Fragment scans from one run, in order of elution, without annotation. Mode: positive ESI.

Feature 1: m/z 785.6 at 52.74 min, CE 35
#mz;Abund
317.3;21
491.2;100
504.3;15
505.5;22
506.4;54
507.4;41
519.5;27
520.4;28
521.2;34
535.3;47
548.6;20
554.2;18
739.6;48
767.5;14

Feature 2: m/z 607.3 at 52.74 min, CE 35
#mz;Abund
395.2;22
396.3;2
473.4;2
519.3;2
547.3;100
548.4;14
575.2;5
579.3;11
580.3;3

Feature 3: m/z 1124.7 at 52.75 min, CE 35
#mz;Abund
995.6;6
1038.7;3
1065.8;12
1066.6;100
1067.6;2
1096.6;4
1106.6;28

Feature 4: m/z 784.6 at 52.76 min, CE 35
#mz;Abund
387.4;7
491.4;10
502.3;7
505.1;100
506.2;45
519.3;56
520.4;44
553.8;7
575.4;6
643.5;6
657.2;5
731.1;4
752.8;5
771.3;9

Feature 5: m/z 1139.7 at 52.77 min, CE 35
#mz;Abund
1010.5;3
1053.6;3
1081.6;100
1121.6;39

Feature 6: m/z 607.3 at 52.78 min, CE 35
#mz;Abund
395.2;21
519.2;3
547.3;100
548.3;15
575.3;7
579.2;13
580.3;2

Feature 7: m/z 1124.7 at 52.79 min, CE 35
#mz;Abund
995.6;6
1038.6;4
1062.6;2
1066.5;100
1096.5;4
1106.6;25

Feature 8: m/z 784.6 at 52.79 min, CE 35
#mz;Abund
446.1;10
462.3;11
491.3;18
502.5;18
504.5;28
505.2;51
506.3;64
519.4;100
520.3;48
522.4;13
553.8;9
626.3;10
643.6;18
747.1;12

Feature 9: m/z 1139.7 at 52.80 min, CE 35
#mz;Abund
1010.5;3
1053.5;3
1081.5;100
1111.6;3
1121.6;39

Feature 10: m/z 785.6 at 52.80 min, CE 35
#mz;Abund
267.0;10
317.3;9
463.3;9
491.3;100
505.3;13
507.4;11
535.3;70
536.3;12
548.3;11
554.3;23
654.4;16
739.4;31
767.3;20
785.6;16

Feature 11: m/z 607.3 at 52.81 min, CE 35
#mz;Abund
395.2;21
396.3;2
547.3;100
548.2;12
575.2;7
579.3;11

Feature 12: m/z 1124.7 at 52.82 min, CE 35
#mz;Abund
864.6;2
899.4;2
995.6;6
1038.6;4
1066.5;100
1067.5;2
1096.7;3
1106.6;24

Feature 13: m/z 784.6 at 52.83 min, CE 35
#mz;Abund
337.5;30
488.6;17
491.5;46
502.2;18
504.4;22
505.3;100
506.3;42
519.3;97
520.4;99
522.3;37
535.3;30
643.5;45
671.2;18
672.6;21

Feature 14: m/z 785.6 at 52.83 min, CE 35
#mz;Abund
267.2;9
317.3;9
491.2;100
503.2;21
517.5;16
535.2;91
536.3;16
548.3;18
644.5;9
651.3;16
654.4;22
662.8;9
739.5;44
766.7;16

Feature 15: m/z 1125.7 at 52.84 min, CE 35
#mz;Abund
996.6;5
1039.6;4
1066.0;3
1067.5;100
1097.8;2
1107.6;26

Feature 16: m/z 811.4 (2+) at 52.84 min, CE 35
#mz;Abund
666.5;12
680.2;41
681.0;11
722.7;10
723.5;5
728.3;6
736.9;100
788.5;15
793.7;6
1066.4;7
1164.4;6
1165.5;15
1166.5;8
1222.6;7

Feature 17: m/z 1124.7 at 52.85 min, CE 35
#mz;Abund
995.6;5
1038.7;4
1066.5;100
1067.7;2
1096.7;3
1106.6;24

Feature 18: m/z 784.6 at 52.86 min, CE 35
#mz;Abund
471.9;19
491.4;54
493.4;16
502.3;47
504.7;100
505.4;27
506.3;20
519.3;49
520.3;55
522.5;14
553.8;33
603.7;22
643.7;40
717.7;27

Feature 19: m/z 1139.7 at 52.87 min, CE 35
#mz;Abund
1010.6;5
1053.5;3
1081.6;100
1082.6;3
1111.7;3
1121.6;40

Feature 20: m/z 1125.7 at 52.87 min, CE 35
#mz;Abund
995.7;3
996.6;7
1039.6;5
1066.0;4
1067.0;50
1067.6;100
1097.7;5
1107.5;36

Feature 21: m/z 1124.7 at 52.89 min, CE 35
#mz;Abund
995.6;6
1038.5;3
1066.5;100
1096.6;4
1106.6;25

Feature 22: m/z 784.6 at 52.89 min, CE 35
#mz;Abund
491.2;21
492.4;47
502.3;29
504.3;88
505.4;81
506.2;18
519.2;100
520.4;40
643.8;20
667.1;34
693.7;24
725.5;21
726.8;21
766.9;25

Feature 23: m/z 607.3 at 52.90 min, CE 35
#mz;Abund
395.3;13
547.2;100
548.3;10
575.3;5
578.7;2
579.3;6

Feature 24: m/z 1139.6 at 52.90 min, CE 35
#mz;Abund
1010.7;4
1053.5;3
1081.5;100
1111.5;2
1121.6;37

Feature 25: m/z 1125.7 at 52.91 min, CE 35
#mz;Abund
865.4;2
995.6;2
996.6;7
1039.6;4
1065.6;2
1066.7;21
1067.6;100
1097.7;3
1107.6;29

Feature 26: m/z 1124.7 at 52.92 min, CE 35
#mz;Abund
995.7;7
1038.7;3
1066.6;100
1096.7;4
1106.6;24

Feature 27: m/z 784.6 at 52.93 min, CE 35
#mz;Abund
445.3;32
476.4;49
492.2;28
504.3;31
505.3;27
506.2;85
519.1;67
520.4;59
522.4;43
601.5;43
643.4;100
654.1;42
672.4;29
717.6;30

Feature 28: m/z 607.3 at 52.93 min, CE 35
#mz;Abund
395.2;10
547.3;100
548.3;8
575.2;4
579.2;6

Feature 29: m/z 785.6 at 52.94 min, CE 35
#mz;Abund
317.3;14
491.3;51
502.6;24
503.4;13
504.4;41
505.3;23
519.3;13
535.2;36
593.3;12
644.2;14
654.2;56
735.0;12
739.5;100
767.6;51

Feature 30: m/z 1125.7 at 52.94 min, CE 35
#mz;Abund
996.6;6
1039.6;4
1066.5;16
1067.6;100
1097.6;4
1106.9;3
1107.6;27

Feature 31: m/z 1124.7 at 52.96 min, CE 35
#mz;Abund
864.6;2
995.6;7
1038.6;4
1065.8;21
1066.6;100
1096.7;4
1105.7;3
1106.6;29

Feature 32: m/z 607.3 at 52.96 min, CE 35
#mz;Abund
395.2;8
547.3;100
548.3;8
575.3;4
579.2;6

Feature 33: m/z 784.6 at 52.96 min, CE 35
#mz;Abund
502.4;36
503.4;29
504.5;100
506.1;77
520.5;29
522.3;27
535.0;59
571.5;27
643.5;77
666.6;33
694.1;51
717.4;28
719.7;30
726.5;34

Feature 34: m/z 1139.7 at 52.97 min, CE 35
#mz;Abund
1010.4;5
1053.6;3
1081.5;100
1111.6;3
1121.6;37

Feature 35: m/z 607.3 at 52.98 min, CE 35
#mz;Abund
395.2;7
547.3;100
548.3;8
575.3;4
579.3;5

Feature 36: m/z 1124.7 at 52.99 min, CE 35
#mz;Abund
864.5;3
995.6;7
1038.7;4
1065.9;22
1066.6;100
1096.6;4
1105.8;3
1106.6;24

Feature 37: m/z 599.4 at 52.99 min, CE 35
#mz;Abund
207.3;17
209.0;19
221.2;83
223.1;21
251.2;20
299.2;28
387.4;22
391.3;44
413.3;18
419.3;47
431.3;30
507.3;38
543.4;31
581.4;100

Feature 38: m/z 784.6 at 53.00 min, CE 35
#mz;Abund
451.4;25
454.4;24
491.3;36
502.3;50
504.4;41
505.2;76
506.2;36
519.4;100
520.4;86
522.5;50
590.7;24
622.2;38
622.8;35
738.7;23

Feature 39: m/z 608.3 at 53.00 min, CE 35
#mz;Abund
395.2;5
396.3;2
547.3;100
548.3;61
575.2;4
576.3;2
579.3;4
580.3;2

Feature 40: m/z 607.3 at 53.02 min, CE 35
#mz;Abund
395.2;5
547.3;100
548.4;8
575.2;3
579.3;5

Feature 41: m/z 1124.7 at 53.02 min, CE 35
#mz;Abund
864.5;2
995.6;7
1038.6;3
1066.6;100
1096.6;4
1106.7;23

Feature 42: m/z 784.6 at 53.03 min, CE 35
#mz;Abund
288.0;17
466.2;16
502.4;40
505.3;57
506.4;66
519.5;61
520.4;100
522.2;16
571.3;19
583.3;15
590.7;22
643.4;47
672.6;21
741.1;16

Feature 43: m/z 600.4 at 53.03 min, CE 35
#mz;Abund
221.2;72
222.2;33
388.2;19
391.2;25
392.3;25
419.3;30
420.3;35
431.1;23
507.3;19
508.2;30
543.5;23
544.4;23
581.4;49
582.4;100

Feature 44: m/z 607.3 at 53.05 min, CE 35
#mz;Abund
395.3;4
547.2;100
548.4;5
575.2;4
579.2;4

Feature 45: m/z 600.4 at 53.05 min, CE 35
#mz;Abund
197.2;18
209.3;20
221.3;100
222.2;43
223.3;18
391.3;20
392.3;42
419.2;34
420.3;43
432.3;24
508.3;74
564.5;24
581.8;39
582.5;100

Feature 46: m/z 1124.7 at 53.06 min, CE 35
#mz;Abund
995.7;9
1038.6;3
1062.6;2
1066.0;35
1066.6;100
1096.7;4
1106.6;33

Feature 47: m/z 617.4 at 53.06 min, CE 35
#mz;Abund
221.3;13
288.3;5
300.2;5
390.8;8
431.4;9
505.4;5
519.4;5
523.5;7
525.5;42
554.0;5
559.6;5
581.3;12
598.9;35
599.6;100

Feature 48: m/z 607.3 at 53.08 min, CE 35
#mz;Abund
395.2;4
547.2;100
548.3;7
575.3;4
579.2;4

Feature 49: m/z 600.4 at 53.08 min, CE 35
#mz;Abund
209.2;28
221.2;69
222.2;25
299.2;19
388.3;23
391.3;26
392.3;30
420.3;33
432.4;19
508.3;51
544.4;18
564.4;17
581.6;18
582.5;100

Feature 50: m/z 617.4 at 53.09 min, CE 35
#mz;Abund
221.2;14
287.2;7
299.4;5
337.1;4
365.3;6
391.2;8
431.3;15
481.1;4
505.1;5
523.2;6
524.4;12
525.4;26
598.6;29
599.4;100

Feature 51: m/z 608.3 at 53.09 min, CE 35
#mz;Abund
395.2;3
396.3;3
448.2;2
547.3;99
548.3;100
549.3;4
575.3;4
576.2;4
579.3;4
580.4;3

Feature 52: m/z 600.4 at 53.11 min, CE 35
#mz;Abund
221.1;70
222.2;25
366.4;13
378.4;15
388.4;15
391.3;18
392.3;30
414.4;14
420.3;38
432.3;21
508.4;48
544.2;22
564.5;16
582.3;100

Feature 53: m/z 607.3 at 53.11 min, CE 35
#mz;Abund
395.2;4
547.3;100
548.3;6
575.4;4
579.2;3

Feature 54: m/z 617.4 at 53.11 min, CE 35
#mz;Abund
203.3;10
221.3;12
222.3;7
223.2;7
300.3;6
365.3;10
387.3;8
391.3;6
431.4;12
524.2;30
525.2;21
581.4;8
598.4;26
599.4;100

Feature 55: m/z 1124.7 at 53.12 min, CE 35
#mz;Abund
864.5;2
995.6;7
1038.6;4
1066.5;100
1067.6;2
1096.6;4
1106.6;24

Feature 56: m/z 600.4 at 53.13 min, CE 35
#mz;Abund
221.2;74
222.2;36
299.3;22
365.3;21
391.3;28
392.4;25
419.3;45
420.2;26
432.3;20
507.5;33
508.4;44
544.4;20
581.4;81
582.4;100

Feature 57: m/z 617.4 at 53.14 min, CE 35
#mz;Abund
221.3;13
247.2;7
287.3;7
299.3;7
391.3;8
431.3;16
523.5;15
524.3;31
525.3;24
543.3;6
559.3;6
581.4;7
598.4;33
599.3;100

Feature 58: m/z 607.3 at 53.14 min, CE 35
#mz;Abund
395.2;4
547.3;100
548.3;7
575.2;4
579.3;3

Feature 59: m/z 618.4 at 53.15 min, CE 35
#mz;Abund
221.2;9
222.3;4
273.4;5
286.2;6
287.3;5
378.2;5
406.4;5
432.3;12
525.3;5
526.5;7
559.3;10
582.6;8
589.6;5
600.3;100

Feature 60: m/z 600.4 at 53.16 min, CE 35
#mz;Abund
207.3;23
221.2;88
222.2;43
299.3;22
388.3;22
391.3;24
392.3;33
419.3;32
420.4;31
507.2;35
508.4;60
544.4;34
581.3;58
582.3;100

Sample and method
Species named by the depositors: Spinacia oleracea
MS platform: LTQ-FT (Thermo Fisher Scientific)
This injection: organism: Spinacia oleracea; cultivar: Kurohaminstarland; tissue: leaf
Study: Comparison of leaf metabolites among spinach varieties
Repository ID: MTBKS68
